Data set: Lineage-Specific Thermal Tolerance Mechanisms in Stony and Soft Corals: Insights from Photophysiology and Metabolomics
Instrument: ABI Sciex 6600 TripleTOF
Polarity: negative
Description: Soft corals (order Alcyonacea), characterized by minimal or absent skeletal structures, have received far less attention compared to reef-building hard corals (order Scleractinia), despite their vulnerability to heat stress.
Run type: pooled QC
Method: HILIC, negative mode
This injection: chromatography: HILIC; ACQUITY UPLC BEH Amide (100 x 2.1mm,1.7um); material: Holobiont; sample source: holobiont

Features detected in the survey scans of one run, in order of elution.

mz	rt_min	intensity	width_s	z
607.331	1.50	9.3e3	9	-
576.295	1.50	7.5e3	9	-
710.520	1.50	4.9e3	8	-
205.035	1.50	4.0e3	17	-
389.083	1.50	2.9e3	6	-
360.225	1.50	2.6e3	11	-
437.121	1.51	1.8e4	25	-
575.337	1.51	3.8e3	5	-
572.271	1.52	2.2e4	5	-
255.041	1.52	4.1e3	13	-
915.652	1.52	4.0e3	5	-
515.319	1.52	3.3e3	3	-
254.033	1.53	2.6e4	24	-
513.300	1.53	2.1e4	10	1
491.320	1.53	1.8e4	7	1
527.291	1.53	7.1e3	10	-
551.285	1.53	5.1e3	6	-
968.519	1.53	4.8e3	29	-
549.266	1.54	3.1e4	10	1
275.201	1.54	1.9e4	10	1
595.330	1.54	1.7e4	6	1
523.260	1.54	1.4e4	4	-
346.089	1.54	4.7e3	6	-
278.052	1.54	4.3e3	7	-
157.012	1.54	4.2e3	16	-
322.024	1.54	3.2e3	3	-
551.339	1.55	1.8e4	8	-
692.387	1.55	6.6e3	6	-
233.154	1.55	6.3e3	94	-
124.004	1.55	4.9e3	22	-
573.277	1.56	1.3e4	19	-
300.071	1.56	1.0e4	17	-
554.311	1.56	8.7e3	7	-
911.435	1.56	6.2e3	7	-
271.056	1.56	5.8e3	23	-
909.426	1.56	5.5e3	8	-
526.284	1.56	4.5e3	11	-
425.117	1.56	4.4e3	15	-
216.052	1.56	4.2e3	33	-
171.101	1.56	4.1e3	13	-
